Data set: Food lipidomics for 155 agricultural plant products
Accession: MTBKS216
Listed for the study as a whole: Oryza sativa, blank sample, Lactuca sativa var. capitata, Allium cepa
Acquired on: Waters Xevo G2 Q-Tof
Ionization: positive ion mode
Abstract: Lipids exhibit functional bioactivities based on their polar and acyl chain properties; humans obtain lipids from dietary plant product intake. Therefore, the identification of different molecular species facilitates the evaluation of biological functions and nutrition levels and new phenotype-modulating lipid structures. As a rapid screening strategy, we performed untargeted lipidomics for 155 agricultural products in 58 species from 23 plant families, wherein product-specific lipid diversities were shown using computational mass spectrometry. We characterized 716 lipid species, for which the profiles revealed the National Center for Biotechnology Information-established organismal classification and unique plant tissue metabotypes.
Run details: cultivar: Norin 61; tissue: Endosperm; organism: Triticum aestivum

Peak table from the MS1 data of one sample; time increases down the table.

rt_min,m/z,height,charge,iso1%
13.74,127.0777,5.9e2,-,-
13.74,267.1432,8.8e2,-,-
13.74,149.0276,6.6e2,-,-
13.75,211.1000,1.1e3,-,-
13.75,293.1825,7.7e2,-,-
13.75,151.0767,7.4e2,-,-
13.75,316.1779,7.3e2,-,-
13.75,271.1914,6.1e2,-,-
13.75,114.0924,7.8e2,-,-
13.75,195.1019,7.0e2,-,-
13.75,129.1069,5.8e2,-,-
13.76,115.0737,5.8e2,-,-
13.76,271.1528,8.9e2,-,-
13.76,209.1210,8.6e2,-,-
13.76,169.1244,7.6e2,-,-
13.77,199.1372,5.8e2,-,-
13.77,185.0857,8.5e2,-,-
13.77,229.1083,7.2e2,-,-
13.77,207.1705,6.0e2,-,-
13.77,239.1265,9.9e2,-,-
13.77,269.1731,9.2e2,-,-
13.77,170.0908,9.0e2,-,-
13.77,267.1222,6.4e2,-,-
13.78,255.1625,1.4e3,-,-
13.78,213.1101,1.3e3,-,-
13.78,223.1337,9.6e2,-,-
13.78,283.1519,8.8e2,-,-
13.78,169.1207,7.8e2,-,-
13.78,181.0850,5.9e2,-,-
13.78,239.1637,5.8e2,-,-
13.78,244.1493,1.4e3,-,-
13.78,155.1078,1.4e3,1,17
13.78,274.1639,7.6e2,-,-
13.79,223.1375,8.7e2,-,-
13.79,241.1433,8.7e2,-,-
13.79,197.1156,7.0e2,-,-
13.79,115.0763,9.1e2,-,-
13.79,288.1828,8.4e2,-,-
13.79,199.0979,7.0e2,-,-
13.79,269.1368,6.5e2,-,-
13.80,253.1822,7.8e2,-,-
13.81,171.1024,1.2e3,-,-
13.81,244.1561,8.8e2,-,-
13.81,283.1642,7.5e2,-,-
13.81,279.1572,7.0e2,-,-
13.81,217.1033,6.9e2,-,-
13.81,267.1566,1.3e3,-,-
13.81,260.1544,8.8e2,-,-
13.81,235.1345,6.1e2,-,-
13.81,215.1267,8.8e2,1,19
13.82,228.1974,1.5e3,-,-
13.82,153.0916,1.2e3,-,-
13.82,211.0949,8.5e2,-,-
13.82,239.1284,6.7e2,-,-
13.82,344.2166,8.2e2,-,-
13.82,109.1052,7.0e2,-,-
13.82,234.1329,5.8e2,-,-
13.83,130.1583,1.1e3,-,-
13.83,187.1009,7.4e2,-,-
13.83,213.1136,1.1e3,-,-
13.83,211.0989,1.0e3,-,-
13.83,209.1168,1.0e3,-,-
13.83,151.1008,8.2e2,-,-
13.83,262.1567,7.2e2,-,-
13.83,269.1729,7.2e2,-,-
13.83,286.1584,6.7e2,-,-
13.84,225.1131,1.1e3,-,-
13.84,141.0923,1.0e3,-,-
13.84,201.1140,9.3e2,-,-
13.84,213.1517,8.0e2,-,-
13.84,289.1826,6.5e2,-,-
13.84,285.1713,6.4e2,-,-
13.84,123.0821,1.2e3,-,-
13.84,139.0504,1.0e3,-,-
13.84,255.1200,1.0e3,-,-
13.84,165.0942,7.8e2,-,-
13.84,274.1680,7.6e2,-,-
13.84,241.1078,6.8e2,-,-
13.85,199.1726,8.0e2,-,-
13.85,119.0918,7.7e2,-,-
13.85,302.1927,6.5e2,-,-
13.85,155.1078,1.5e3,-,-
13.85,130.1635,6.6e2,-,-
13.85,227.2039,5.8e2,-,-
13.86,185.1188,1.3e3,-,-
13.86,260.1478,1.2e3,-,-
13.86,195.0994,6.8e2,-,-
13.86,262.1670,6.4e2,-,-
13.86,185.0807,5.8e2,-,-
13.87,197.1528,1.0e3,-,-
13.87,171.1500,9.2e2,-,-
13.87,318.1811,9.1e2,-,-
13.87,239.1301,7.9e2,-,-
13.87,185.0847,6.7e2,-,-
13.87,229.1071,6.2e2,-,-
13.87,318.1915,1.2e3,-,-
13.87,246.1757,8.3e2,-,-
13.87,194.1182,7.6e2,-,-
13.88,157.0872,1.3e3,-,-
13.88,213.1153,9.7e2,-,-
13.88,225.1159,9.4e2,-,-
13.88,129.1035,8.0e2,-,-
13.88,193.1231,7.8e2,-,-
13.88,304.1772,6.1e2,-,-
13.88,288.1835,9.0e2,-,-
13.88,362.2177,6.2e2,-,-
13.88,173.0797,6.2e2,-,-
13.88,181.0858,6.1e2,-,-
13.89,218.1453,6.9e2,-,-
13.89,151.0991,6.3e2,-,-
13.90,147.9377,1.1e3,-,-
13.90,245.1389,7.3e2,-,-
13.90,272.1450,6.1e2,-,-
13.90,195.1341,9.5e2,-,-
13.90,101.0606,7.3e2,-,-
13.90,119.0902,7.2e2,-,-
13.90,271.1551,8.7e2,-,-
13.91,255.1612,1.2e3,-,-
13.91,209.1194,9.8e2,-,-
13.91,213.1479,1.1e3,-,-
13.91,113.0618,8.7e2,-,-
13.91,391.2812,7.6e2,-,-
13.91,149.9375,7.3e2,-,-
13.92,213.1121,1.2e3,-,-
13.92,243.1238,1.1e3,-,-
13.92,253.1404,1.1e3,-,-
13.93,267.1561,1.2e3,-,-
13.93,187.0979,7.8e2,-,-
13.93,185.0813,6.4e2,-,-
13.93,271.1853,6.2e2,-,-
13.93,257.2085,5.9e2,-,-
13.94,244.1556,1.1e3,-,-
13.94,239.1290,9.0e2,-,-
13.94,267.1610,7.3e2,-,-
13.94,225.1507,6.3e2,-,-
13.94,267.1189,8.5e2,-,-
13.94,119.0936,5.8e2,-,-
13.95,201.1131,9.7e2,-,-
13.95,153.0924,8.9e2,-,-
13.95,245.1364,8.0e2,-,-
13.95,318.1933,6.7e2,-,-
13.95,251.1860,6.7e2,-,-
13.95,139.0524,9.1e2,-,-
13.95,169.1221,6.6e2,-,-
13.95,115.0771,1.1e3,-,-
13.95,130.1612,7.1e2,-,-
13.96,197.1200,1.0e3,-,-
13.96,253.1436,9.3e2,-,-
13.96,101.0623,7.8e2,-,-
13.96,273.1625,6.9e2,-,-
13.96,207.1609,6.6e2,-,-
13.96,218.1384,5.9e2,-,-
13.96,228.1960,1.4e3,-,-
13.96,137.0948,6.8e2,-,-
13.97,260.1501,1.3e3,-,-
13.97,171.1032,1.2e3,-,-
13.97,274.1627,7.5e2,-,-
13.97,119.0890,7.3e2,-,-
13.97,255.1957,6.7e2,-,-
13.97,269.1397,6.4e2,-,-
13.98,288.1790,1.0e3,-,-
13.98,245.1447,7.1e2,-,-
13.98,223.0925,6.2e2,-,-
13.98,155.1075,1.3e3,-,-
13.98,167.1077,1.5e3,-,-
13.98,246.1716,1.4e3,-,-
13.98,171.1514,1.3e3,-,-
13.99,195.1387,8.9e2,-,-
13.99,230.1409,7.1e2,-,-
13.99,190.9594,1.5e3,-,-
13.99,269.1334,7.8e2,-,-
13.99,274.1600,6.7e2,-,-
14.00,199.1324,1.2e3,-,-
14.00,209.1176,9.9e2,-,-
14.00,199.0947,9.7e2,-,-
14.00,302.1963,6.2e2,-,-
14.00,279.1603,9.6e2,-,-
14.00,262.1704,9.4e2,-,-
14.00,251.1316,5.8e2,-,-
14.01,195.1037,9.2e2,-,-
14.01,129.1019,6.5e2,-,-
14.01,119.0882,1.0e3,-,-
14.01,243.1215,6.9e2,-,-
14.01,213.1494,6.7e2,-,-
14.02,123.0833,1.5e3,-,-
14.02,251.1814,9.3e2,-,-
14.02,129.1064,8.6e2,-,-
14.02,228.1321,7.4e2,-,-
14.02,391.2855,6.3e2,-,-
14.02,156.1382,5.8e2,-,-
14.02,241.1427,1.1e3,-,-
14.02,113.0605,6.4e2,-,-
14.02,156.1098,5.9e2,-,-
14.03,139.0542,7.2e2,-,-
14.03,190.9608,1.5e3,-,-
14.03,255.1603,1.1e3,-,-
14.03,171.1082,1.1e3,-,-
14.03,181.0855,6.4e2,-,-
14.04,229.1458,1.2e3,-,-
14.04,269.1409,9.7e2,-,-
14.04,211.0947,7.2e2,-,-
14.04,153.0951,6.3e2,-,-
14.04,121.1017,6.1e2,-,-
14.04,237.1493,6.0e2,-,-
14.04,119.0917,5.9e2,-,-
14.04,244.1591,5.9e2,-,-
14.04,181.1227,7.5e2,-,-
14.04,228.2001,1.2e3,-,-
14.04,209.1131,7.5e2,-,-
14.05,171.1330,7.6e2,-,-
14.05,262.1659,6.9e2,-,-
14.05,190.9588,1.4e3,-,-
14.05,225.1489,8.0e2,-,-
14.05,155.1052,6.4e2,-,-
14.05,277.1811,6.1e2,-,-
14.06,111.0784,6.7e2,-,-
14.06,269.1351,1.2e3,-,-
14.06,201.1146,1.1e3,-,-
14.07,141.0922,1.1e3,-,-
14.07,269.1768,1.0e3,-,-
14.07,241.1456,9.2e2,-,-
14.07,213.1443,8.5e2,-,-
14.07,211.0981,7.7e2,-,-
14.07,271.1571,6.8e2,-,-
14.07,272.1485,6.5e2,-,-
14.07,134.1208,6.1e2,-,-
14.07,251.1866,6.0e2,-,-
14.07,295.1521,8.2e2,-,-
14.07,195.1380,6.7e2,-,-
14.07,169.1247,5.9e2,-,-
14.08,179.1070,8.8e2,-,-
14.08,223.1350,7.1e2,-,-
14.08,285.1656,6.2e2,-,-
14.08,228.1967,1.5e3,-,-
14.08,241.1414,1.0e3,-,-
14.08,193.1249,7.9e2,-,-
14.09,225.1550,7.1e2,-,-
14.09,253.1452,6.6e2,1,23
14.09,167.0728,1.3e3,-,-
14.09,170.1297,1.2e3,-,-
14.09,255.1945,1.0e3,-,-
14.09,288.1807,9.1e2,-,-
14.09,209.1191,8.9e2,-,-
14.09,127.0766,6.1e2,-,-
14.10,225.1122,1.0e3,-,-
14.10,225.1925,6.3e2,-,-
14.10,119.0913,6.7e2,-,-
14.11,171.1029,1.4e3,-,-
14.11,170.1231,1.2e3,-,-
14.11,262.1638,9.9e2,-,-
14.11,239.1268,8.6e2,-,-
14.12,111.0799,6.2e2,-,-
14.12,199.1004,6.0e2,-,-
14.12,171.1492,1.2e3,-,-
14.12,244.1520,8.9e2,-,-
14.12,243.1253,8.2e2,-,-
14.12,302.1974,6.2e2,-,-
14.13,155.1084,1.5e3,-,-
14.13,251.1744,1.4e3,-,-
14.13,167.1049,1.1e3,-,-
14.13,101.0598,7.0e2,-,-
14.13,139.0775,8.6e2,-,-
14.13,165.0937,7.7e2,-,-
14.13,195.1206,8.1e2,-,-
14.13,267.1596,7.0e2,-,-
14.13,223.1724,6.2e2,-,-
14.13,179.1087,6.2e2,-,-
14.14,229.1450,1.2e3,-,-
14.14,211.0933,7.7e2,-,-
14.14,232.1625,6.9e2,-,-
14.14,301.1666,8.5e2,-,-
14.14,253.1447,7.9e2,-,-
14.14,276.1833,6.5e2,-,-
14.15,239.1297,1.1e3,-,-
14.15,149.0233,1.1e3,-,-
14.15,237.1478,1.0e3,-,-
14.15,255.1236,8.0e2,-,-
14.15,251.1867,7.9e2,-,-
14.15,109.0639,6.7e2,-,-
14.16,190.9560,1.1e3,-,-
14.16,213.1504,9.3e2,-,-
14.16,269.1722,7.6e2,-,-
14.16,229.1503,1.0e3,-,-
14.16,288.1776,1.0e3,-,-
14.16,215.1276,8.1e2,-,-
14.16,185.0807,7.1e2,-,-
14.16,171.1366,5.8e2,-,-
14.16,279.1589,1.1e3,-,-
14.16,155.1067,1.0e3,-,-
14.16,201.1196,8.9e2,-,-
14.16,183.1400,7.0e2,-,-
14.16,167.0692,7.0e2,-,-
14.17,103.9555,8.5e2,-,-
14.17,141.0888,6.8e2,-,-
14.17,244.1568,1.2e3,-,-
14.17,213.1106,1.0e3,-,-
14.17,269.1390,9.8e2,-,-
14.17,225.1473,7.1e2,-,-
14.17,391.2788,6.9e2,-,-
14.18,241.1408,1.2e3,-,-
14.18,260.1547,9.1e2,-,-
14.19,304.1778,9.0e2,-,-
14.19,257.1395,7.3e2,-,-
14.19,239.1661,6.9e2,-,-
14.19,230.1426,5.8e2,-,-
14.19,170.1284,1.5e3,-,-
14.19,187.0963,1.0e3,-,-
14.19,271.1583,9.0e2,-,-
14.19,199.0988,6.8e2,-,-
14.19,253.1798,6.3e2,-,-
14.19,197.1533,5.9e2,-,-
14.19,251.1308,5.9e2,-,-
14.19,262.1595,6.3e2,-,-
14.20,185.1196,1.2e3,-,-
14.20,228.2007,8.7e2,-,-
14.20,318.1916,7.6e2,-,-
14.20,211.1681,6.7e2,-,-
14.20,304.1732,1.1e3,-,-
14.20,288.1814,8.5e2,-,-
14.20,332.2116,6.3e2,-,-
14.21,255.1920,8.1e2,-,-
14.21,391.2862,7.4e2,-,-
14.21,213.1140,1.3e3,-,-
14.21,239.1261,9.3e2,-,-
14.21,195.1404,7.4e2,-,-
14.21,271.1898,7.1e2,-,-
14.22,171.1511,1.3e3,-,-
14.22,171.1031,1.0e3,-,-
14.22,163.1318,8.6e2,-,-
14.22,251.1825,6.5e2,-,-
14.22,119.0885,1.0e3,-,-
14.22,151.0980,7.5e2,-,-
14.22,255.1992,7.3e2,-,-
14.22,245.1391,7.1e2,-,-
14.22,127.0787,6.0e2,-,-
14.22,153.0925,9.7e2,-,-
14.22,279.1590,7.4e2,-,-
14.23,149.0262,6.8e2,-,-
14.23,253.1443,9.4e2,-,-
14.23,197.1572,7.8e2,-,-
14.23,267.1219,6.6e2,-,-
14.24,137.0970,1.1e3,-,-
14.24,181.1217,9.4e2,-,-
14.25,217.1033,9.7e2,-,-
14.25,225.1122,9.3e2,-,-
14.25,223.1371,7.6e2,-,-
14.25,262.1660,7.1e2,-,-
14.25,251.1858,6.8e2,-,-
14.25,211.0958,9.7e2,-,-
14.25,234.1379,7.7e2,-,-
14.25,171.1077,7.0e2,-,-
14.25,165.0936,5.8e2,-,-
14.26,304.1805,6.1e2,-,-
14.26,201.1130,9.4e2,-,-
14.26,246.1745,6.9e2,-,-
14.26,225.1501,6.3e2,-,-
14.27,245.1404,1.2e3,-,-
14.27,197.1198,1.1e3,-,-
14.27,185.1185,1.1e3,-,-
14.27,199.1673,5.8e2,-,-
14.28,199.0981,6.4e2,-,-
14.28,271.1538,8.8e2,-,-
14.28,242.1443,7.3e2,-,-
14.28,197.1527,6.7e2,-,-
14.28,279.1607,1.1e3,-,-
14.28,101.0605,8.8e2,-,-
14.28,269.1401,7.4e2,-,-
14.29,137.0974,7.7e2,-,-
14.29,253.1853,6.0e2,-,-
14.30,255.1194,6.0e2,-,-
14.30,167.1116,8.7e2,-,-
14.30,267.1614,7.5e2,-,-
14.30,269.2436,6.0e2,-,-
14.31,255.1586,8.6e2,-,-
14.31,197.1546,7.4e2,-,-
14.31,256.1560,6.6e2,-,-
14.32,239.1318,1.0e3,-,-
14.32,243.1195,7.3e2,-,-
14.32,225.1079,6.1e2,-,-
14.32,253.1794,6.1e2,-,-
14.32,213.1141,1.3e3,-,-
14.32,225.1148,9.0e2,-,-
14.33,171.1528,1.0e3,-,-
14.33,257.1365,6.9e2,-,-
14.33,201.1155,9.3e2,-,-
14.33,139.0766,8.0e2,-,-
14.33,255.1257,7.4e2,-,-
14.33,185.0823,8.8e2,-,-
14.34,237.1500,8.6e2,-,-
14.34,283.1572,6.5e2,-,-
14.34,121.0997,6.0e2,-,-
14.34,215.1302,9.9e2,-,-
14.34,193.1246,7.7e2,-,-
14.34,245.1415,7.7e2,-,-
14.34,246.1725,7.5e2,-,-
14.34,179.1059,6.9e2,-,-
14.35,167.1084,1.4e3,-,-
14.35,271.1874,7.3e2,-,-
14.35,269.1423,1.2e3,-,-
14.35,239.1280,1.1e3,-,-
